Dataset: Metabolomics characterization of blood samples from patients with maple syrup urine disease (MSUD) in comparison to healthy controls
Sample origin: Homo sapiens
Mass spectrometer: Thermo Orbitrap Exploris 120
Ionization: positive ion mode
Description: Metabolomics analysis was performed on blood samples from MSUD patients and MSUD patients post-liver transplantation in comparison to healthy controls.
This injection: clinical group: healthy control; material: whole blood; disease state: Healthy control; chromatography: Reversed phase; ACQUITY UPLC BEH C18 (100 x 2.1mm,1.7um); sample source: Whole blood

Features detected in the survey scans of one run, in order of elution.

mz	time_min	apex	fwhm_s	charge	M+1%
302.0192	0.58	3.6e5	5	-	-
186.0761	0.58	3.5e5	4	-	-
293.0637	0.58	3.4e5	7	-	-
87.0442	0.58	2.9e5	2	-	-
615.2358	0.58	1.2e5	2	-	-
73.2748	0.58	1.6e6	2	-	-
930.1913	0.58	8.2e5	4	1	47
230.1134	0.58	7.4e5	3	-	-
204.0865	0.58	6.2e5	5	-	-
639.1038	0.58	5.6e5	6	-	-
293.0569	0.58	4.0e5	2	-	-
293.1212	0.58	4.0e5	2	-	-
716.2587	0.58	2.8e5	2	-	-
527.1832	0.58	2.5e5	2	-	-
353.0106	0.58	2.4e5	4	-	-
461.0727	0.58	2.4e5	3	-	-
636.1050	0.58	2.1e5	3	-	-
660.0828	0.58	2.0e5	2	-	-
676.0563	0.58	1.8e5	4	-	-
176.0375	0.58	1.7e5	3	-	-
607.1712	0.58	1.6e5	2	-	-
276.1549	0.58	1.1e5	2	-	-
70.9004	0.58	1.1e5	4	-	-
641.1087	0.59	8.2e5	4	1	44
191.1027	0.59	3.7e5	5	-	-
102.0541	0.59	3.0e5	6	-	-
623.1357	0.59	3.0e5	7	-	-
257.0744	0.59	1.7e5	4	-	-
264.1494	0.59	1.6e5	2	-	-
129.0548	0.59	6.4e5	3	-	-
182.1023	0.59	3.3e5	3	-	-
674.0770	0.59	2.7e5	6	-	-
383.9830	0.59	2.2e5	15	-	-
165.0757	0.59	2.2e5	3	-	-
130.9047	0.59	1.9e5	5	-	-
199.0713	0.59	1.7e5	4	-	-
73.0647	0.59	1.5e5	5	-	-
162.0762	0.59	1.3e5	3	-	-
167.0554	0.59	1.1e5	17	-	-
585.1890	0.60	6.5e5	5	1	22
286.1030	0.60	6.4e5	5	-	-
515.2196	0.60	4.9e5	3	1	19
187.0577	0.60	3.0e5	3	-	-
337.1603	0.60	2.4e5	4	-	-
231.1341	0.60	2.0e5	2	-	-
263.0525	0.60	2.0e5	4	-	-
139.0584	0.60	1.6e5	5	-	-
562.0841	0.60	4.9e5	2	-	-
518.2960	0.60	4.8e5	4	1	30
73.2741	0.60	3.6e5	4	-	-
342.0151	0.60	1.6e5	5	-	-
238.0920	0.60	1.3e5	4	-	-
204.1472	0.60	1.1e5	2	-	-
384.1500	0.61	8.4e5	4	-	-
192.1230	0.61	7.1e5	3	-	-
332.1450	0.61	7.1e5	4	1	26
676.2410	0.61	5.4e5	4	1	21
222.0971	0.61	4.8e5	4	-	-
214.0511	0.61	4.2e5	2	-	-
99.0442	0.61	3.6e5	3	-	-
128.9044	0.61	2.9e5	2	-	-
161.0920	0.61	2.2e5	5	-	-
264.1188	0.61	2.1e5	3	-	-
229.1295	0.61	2.0e5	4	-	-
157.0608	0.61	1.9e5	3	-	-
73.5255	0.61	1.9e5	6	-	-
941.1907	0.61	1.8e5	3	-	-
575.0982	0.61	1.5e5	3	-	-
361.2223	0.61	1.2e5	6	-	-
214.1185	0.61	1.2e5	4	-	-
247.0925	0.61	1.1e6	6	1	13
246.0908	0.61	1.1e6	7	-	-
186.1059	0.61	5.9e5	4	-	-
175.0313	0.61	5.2e5	6	-	-
239.0638	0.61	3.3e5	4	-	-
69.0334	0.61	3.0e5	4	-	-
237.0966	0.61	2.2e5	7	-	-
586.0974	0.61	1.8e5	2	-	-
114.0552	0.61	1.8e5	4	-	-
218.0789	0.61	1.7e5	2	-	-
224.1129	0.61	1.7e5	3	-	-
370.1709	0.61	1.7e5	3	-	-
255.0380	0.61	1.6e5	5	-	-
198.1237	0.61	1.4e5	4	-	-
116.1071	0.61	1.4e5	1	-	-
700.0142	0.61	1.3e5	1	-	-
676.0741	0.61	1.3e5	3	-	-
159.1128	0.61	1.3e5	3	-	-
81.0336	0.61	1.1e5	2	-	-
139.1231	0.61	1.1e5	5	-	-
350.0154	0.62	9.1e5	6	-	-
394.9832	0.62	8.9e5	5	-	-
219.0976	0.62	7.2e5	4	-	-
499.2135	0.62	5.9e5	3	-	-
116.0738	0.62	4.3e5	2	-	-
88.0216	0.62	4.0e5	2	-	-
361.1654	0.62	3.6e5	2	-	-
130.0864	0.62	2.3e5	4	-	-
85.0649	0.62	1.9e5	5	-	-
854.1745	0.62	1.7e5	2	-	-
219.1703	0.62	1.5e5	2	-	-
103.0504	0.62	1.2e5	4	-	-
175.1076	0.62	1.5e6	1	-	-
651.0980	0.62	6.7e5	3	1	21
132.1019	0.62	5.6e5	6	-	-
188.1155	0.62	4.7e5	2	-	-
404.2360	0.62	4.7e5	35	-	-
366.1395	0.62	3.0e5	5	-	-
238.0381	0.62	2.1e5	2	-	-
522.1871	0.62	2.1e5	3	-	-
396.9810	0.62	2.1e5	5	-	-
427.0952	0.62	2.7e5	3	-	-
939.1934	0.62	2.5e5	3	-	-
143.0815	0.62	1.7e5	4	-	-
544.1685	0.62	1.6e5	4	-	-
231.0927	0.62	1.3e5	2	-	-
188.0917	0.62	1.1e5	5	-	-
274.0920	0.63	8.8e5	4	-	-
356.0148	0.63	5.8e5	4	-	-
101.0963	0.63	5.5e5	20	-	-
132.0656	0.63	5.2e5	5	-	-
347.0178	0.63	3.4e5	6	-	-
283.2631	0.63	2.2e5	17	-	-
334.1611	0.63	2.2e5	5	-	-
224.0632	0.63	2.0e5	2	-	-
170.0964	0.63	2.0e5	19	-	-
584.1008	0.63	1.5e5	2	-	-
527.1586	0.63	3.3e5	4	-	-
148.0969	0.63	1.8e5	3	-	-
262.1401	0.63	1.8e5	4	-	-
86.0602	0.63	1.4e5	2	-	-
543.1326	0.63	1.3e5	3	-	-
167.1543	0.63	1.1e5	9	-	-
371.1012	0.63	1.1e5	11	-	-
797.2674	0.64	8.5e5	5	1	34
250.1115	0.64	8.5e5	6	-	-
522.2033	0.64	7.1e5	5	1	25
136.0427	0.64	6.7e5	2	-	-
131.0816	0.64	6.6e5	3	-	-
244.1114	0.64	6.6e5	2	-	-
293.0774	0.64	6.3e5	4	-	-
429.2080	0.64	3.8e5	2	-	-
315.0678	0.64	3.4e5	12	-	-
487.1658	0.64	2.0e5	6	-	-
145.1052	0.64	2.0e5	3	-	-
176.1111	0.64	1.8e5	2	-	-
130.9046	0.64	1.8e5	2	-	-
180.1317	0.64	1.4e5	2	-	-
819.2492	0.64	1.1e5	2	-	-
135.9067	0.64	1.1e5	3	-	-
128.0707	0.64	2.0e5	6	-	-
462.1943	0.64	1.7e5	2	-	-
431.0728	0.65	7.6e5	3	-	-
331.0453	0.65	6.7e5	14	-	-
293.0707	0.65	4.7e5	7	-	-
293.1275	0.65	4.3e5	4	-	-
231.6008	0.65	3.1e5	3	-	-
257.2476	0.65	1.8e5	19	-	-
257.0744	0.65	1.3e5	4	-	-
275.0954	0.65	1.2e5	2	-	-
236.0895	0.65	1.1e5	5	-	-
607.1575	0.65	1.1e5	2	-	-
173.0920	0.65	4.4e5	3	-	-
198.0873	0.65	4.2e5	3	-	-
229.0879	0.65	3.8e5	2	-	-
308.0647	0.65	2.7e5	3	-	-
608.0894	0.65	1.8e5	6	-	-
69.0698	0.65	1.5e5	5	-	-
457.1690	0.65	1.4e5	3	-	-
417.1617	0.65	1.4e5	5	-	-
306.1300	0.65	1.2e5	5	-	-
171.0764	0.66	6.1e5	4	-	-
277.0683	0.66	4.9e5	3	-	-
141.0659	0.66	3.2e5	4	-	-
317.0842	0.66	3.2e5	14	-	-
351.1508	0.66	3.0e5	9	-	-
320.1819	0.66	2.3e5	2	-	-
255.2317	0.66	1.6e5	13	-	-
353.0358	0.66	1.2e5	5	-	-
603.1539	0.66	1.1e5	2	-	-
112.0507	0.66	1.5e5	3	-	-
449.2939	0.66	1.3e5	8	-	-
292.0585	0.66	1.2e5	2	-	-
170.0812	0.66	1.5e5	4	-	-
660.0829	0.66	1.1e5	5	-	-
676.0564	0.66	1.1e5	2	-	-
473.1198	0.67	1.1e6	3	1	22
179.6300	0.67	4.4e5	4	-	-
217.1296	0.67	2.8e5	3	-	-
177.0506	0.67	1.3e5	3	-	-
152.0473	0.67	1.2e5	3	-	-
629.1533	0.67	1.2e5	4	-	-
432.0762	0.67	1.1e5	3	-	-
146.0924	0.67	1.1e5	2	-	-
201.0159	0.67	4.0e5	3	-	-
430.0416	0.67	3.8e5	4	-	-
293.0712	0.67	2.8e5	1	-	-
194.0481	0.67	2.5e5	4	-	-
263.1239	0.67	2.4e5	5	-	-
300.1187	0.67	1.7e5	3	-	-
263.0139	0.67	1.2e5	4	-	-
225.0605	0.67	1.2e5	11	-	-
153.0216	0.68	1.4e5	4	-	-
187.0713	0.68	1.1e5	4	-	-
119.0857	0.68	5.9e5	11	1	14
344.0661	0.68	2.7e5	3	-	-
164.0375	0.68	1.8e5	4	-	-
131.1180	0.68	1.6e5	3	-	-
959.3200	0.68	1.2e5	2	-	-
206.1023	0.69	1.1e6	3	1	10
249.1445	0.69	6.5e5	3	1	14
204.0979	0.69	5.7e5	3	-	-
448.2905	0.69	4.4e5	8	-	-
465.9927	0.69	2.4e5	4	-	-
855.0666	0.69	2.3e5	3	-	-
773.0387	0.69	2.3e5	4	1	37
157.0109	0.69	1.7e5	3	-	-
765.2092	0.69	1.1e5	3	-	-
187.1441	0.69	3.1e5	4	-	-
293.1243	0.69	2.7e5	3	-	-
722.1330	0.69	1.3e5	2	-	-
204.0890	0.69	1.2e5	4	-	-
852.1696	0.69	1.1e5	3	-	-
74.0964	0.70	1.0e6	9	-	-
322.9928	0.70	6.7e5	11	-	-
450.0188	0.70	4.7e5	4	1	24
246.1083	0.70	3.1e5	3	-	-
526.9539	0.70	2.5e5	6	-	-
337.0623	0.70	2.1e5	11	-	-
216.1524	0.70	1.4e5	2	-	-
121.0649	0.70	3.2e5	28	-	-
379.5407	0.70	2.5e5	4	-	-
742.1101	0.70	1.5e5	4	-	-
166.0260	0.71	1.5e5	7	-	-
577.9670	0.71	1.4e5	3	-	-
549.9719	0.71	1.4e5	3	-	-
262.1032	0.71	1.2e5	3	-	-
320.1092	0.71	1.2e5	4	-	-
185.1284	0.71	1.0e6	2	2	20
223.0637	0.71	8.9e5	19	-	-
293.0775	0.71	4.1e5	2	-	-
216.1230	0.71	5.6e5	3	1	13
561.0831	0.71	3.6e5	3	-	-
128.0707	0.71	2.0e5	6	-	-
83.0856	0.71	1.4e5	5	-	-
187.1076	0.71	1.4e5	5	-	-
148.0427	0.72	1.1e6	2	-	-
223.6341	0.72	7.5e5	2	2	17
185.6299	0.72	2.6e5	2	-	-
187.0002	0.72	1.9e5	6	-	-
294.0898	0.72	1.8e5	2	-	-
200.1281	0.73	2.9e5	3	-	-
115.0755	0.73	1.0e5	4	-	-
74.0964	0.74	1.1e6	7	-	-
335.0637	0.74	3.3e5	3	-	-
606.0848	0.74	3.2e5	4	-	-
367.9915	0.74	2.6e5	12	-	-
242.1135	0.74	2.4e5	5	-	-
297.0827	0.74	2.3e5	10	-	-
445.1566	0.74	2.3e5	4	1	22
667.2296	0.74	2.2e5	4	-	-
649.2190	0.74	1.9e5	3	1	35
684.2560	0.74	2.6e5	5	1	32
297.1080	0.74	2.0e5	3	-	-
443.9863	0.74	1.8e5	6	-	-
300.1652	0.74	1.4e5	3	-	-
259.0925	0.75	7.1e5	2	1	9
102.9705	0.75	3.0e5	10	-	-
293.1328	0.75	1.8e5	3	-	-
315.0703	0.75	1.5e5	7	-	-
180.0880	0.75	5.0e5	2	-	-
105.0035	0.75	1.6e5	7	-	-
293.1274	0.75	1.6e5	4	-	-
91.0575	0.75	1.5e5	10	-	-
361.2222	0.75	1.3e5	7	-	-
148.0605	0.75	2.2e5	4	-	-
432.0569	0.75	1.7e5	2	-	-
243.0265	0.75	1.7e5	12	-	-
237.0903	0.75	1.5e5	2	-	-
325.0435	0.75	1.3e5	3	-	-
271.0930	0.75	1.2e5	2	-	-
308.0526	0.75	1.1e5	2	-	-
204.0889	0.75	1.0e5	5	-	-
185.1284	0.76	1.5e6	4	2	15
245.1132	0.76	5.9e5	2	1	14
521.2091	0.76	2.4e5	2	-	-
189.1233	0.76	1.9e5	3	-	-
143.0815	0.76	1.4e5	3	-	-
136.0618	0.76	1.3e5	1	-	-
362.9853	0.76	1.1e5	9	-	-
88.0758	0.76	1.0e5	4	-	-
185.6299	0.76	2.4e5	1	-	-
212.1030	0.76	1.4e5	2	-	-
185.9986	0.76	1.2e5	3	-	-
152.0567	0.77	3.3e5	2	-	-
248.1128	0.77	2.8e5	2	-	-
206.0481	0.77	1.3e5	4	-	-
146.0271	0.77	8.8e5	4	-	-
277.1031	0.77	8.5e5	2	1	13
84.9598	0.77	3.5e5	10	-	-
224.0682	0.77	1.8e5	2	-	-
118.9427	0.77	1.0e5	8	-	-
474.1039	0.78	2.1e5	2	-	-
288.9490	0.78	1.8e5	7	-	-
101.0600	0.78	1.8e5	3	-	-
365.8834	0.78	1.6e5	6	-	-
214.0145	0.78	1.3e5	5	-	-
177.9563	0.78	1.4e5	7	-	-
663.0890	0.78	1.2e5	3	-	-
276.1189	0.78	1.1e5	5	-	-
293.0890	0.79	1.1e6	4	-	-
444.0315	0.79	2.6e5	8	-	-
316.0775	0.79	1.8e5	11	-	-
332.0479	0.79	1.7e5	4	-	-
341.0993	0.79	1.2e5	6	-	-
482.8110	0.79	1.2e5	6	-	-
340.0942	0.79	1.0e5	2	-	-
309.1117	0.79	2.9e5	2	-	-
230.1500	0.79	2.1e5	2	-	-
163.9650	0.79	1.4e5	8	-	-
282.2789	0.79	1.2e5	14	-	-
291.0972	0.79	1.1e5	2	-	-
213.0869	0.79	1.0e5	2	-	-
318.1295	0.80	1.0e6	2	1	12
463.0886	0.80	9.1e5	2	1	20
384.0456	0.80	5.6e5	2	-	-
520.3119	0.80	4.3e5	3	1	31
458.0824	0.80	3.5e5	2	-	-
369.3516	0.80	3.1e5	22	-	-
176.1281	0.80	2.4e5	3	-	-
231.1704	0.80	2.0e5	2	-	-
499.0653	0.80	1.8e5	2	-	-
580.1676	0.80	1.6e5	2	-	-
105.0035	0.80	1.5e5	3	-	-
260.1494	0.80	1.4e5	2	-	-
294.1126	0.80	1.4e5	3	-	-
166.0260	0.80	1.3e5	3	-	-
300.1189	0.80	1.0e5	3	-	-
290.1349	0.80	6.3e5	1	1	16
274.1033	0.80	2.6e5	2	-	-
173.0669	0.80	1.7e5	2	-	-
273.6535	0.80	1.6e5	1	-	-
173.0557	0.80	1.6e5	2	-	-
181.0529	0.80	1.1e6	2	-	-
162.0761	0.80	6.1e5	2	-	-
200.1281	0.80	5.8e5	2	-	-
146.1176	0.80	5.7e5	2	-	-
216.1230	0.80	5.1e5	2	-	-
76.0393	0.80	2.8e5	2	-	-
207.0434	0.80	2.7e5	2	-	-
148.9758	0.80	2.5e5	8	-	-
140.0683	0.80	1.9e5	2	-	-
130.9653	0.80	1.5e5	8	-	-
324.1223	0.80	1.4e5	1	-	-
394.1460	0.80	1.2e5	2	-	-
298.1317	0.81	7.0e5	1	-	-
119.0835	0.81	5.7e5	2	-	-
640.1613	0.81	3.4e5	1	-	-
370.0523	0.81	3.3e5	1	-	-
208.0638	0.81	2.1e5	2	-	-
132.0656	0.81	1.8e5	4	-	-
146.0925	0.81	1.6e5	1	-	-
693.0726	0.81	1.6e5	2	-	-
362.1561	0.81	1.3e5	1	-	-
148.0968	0.81	1.1e6	1	-	-
233.1132	0.81	9.2e5	2	-	-
242.5619	0.81	8.2e5	2	-	-
484.2765	0.81	4.5e5	2	1	35
231.0975	0.81	3.1e5	2	-	-
695.1339	0.81	2.8e5	1	-	-
115.0504	0.81	2.4e5	2	-	-
231.1340	0.81	2.0e5	2	-	-
267.0589	0.81	1.8e5	2	-	-
135.0841	0.81	1.7e5	1	-	-
363.5394	0.81	1.7e5	2	-	-
233.6421	0.81	1.6e5	3	-	-
190.1073	0.81	1.5e5	2	-	-
284.0800	0.81	1.3e5	1	-	-
202.1437	0.82	8.1e5	2	-	-
288.1555	0.82	7.7e5	2	1	14
189.0869	0.82	7.6e5	2	-	-
223.6340	0.82	7.2e5	2	2	22
178.0862	0.82	4.8e5	2	-	-
387.0101	0.82	4.6e5	4	-	-
209.0557	0.82	4.5e5	2	-	-
484.1166	0.82	4.4e5	2	-	-
217.1294	0.82	3.7e5	2	-	-
269.1610	0.82	3.0e5	2	-	-
97.0277	0.82	2.9e5	4	-	-
434.9947	0.82	2.1e5	4	-	-
139.0503	0.82	1.8e5	2	-	-
401.1667	0.82	1.7e5	2	-	-
383.5357	0.82	1.5e5	2	-	-
136.0622	0.82	1.3e5	2	-	-
499.0735	0.82	1.2e5	3	-	-
188.1029	0.82	1.1e5	2	-	-
364.0653	0.82	1.3e6	2	1	10
355.1134	0.82	1.0e6	2	1	20
160.0427	0.82	9.4e5	2	-	-
217.1546	0.82	7.5e5	2	1	16
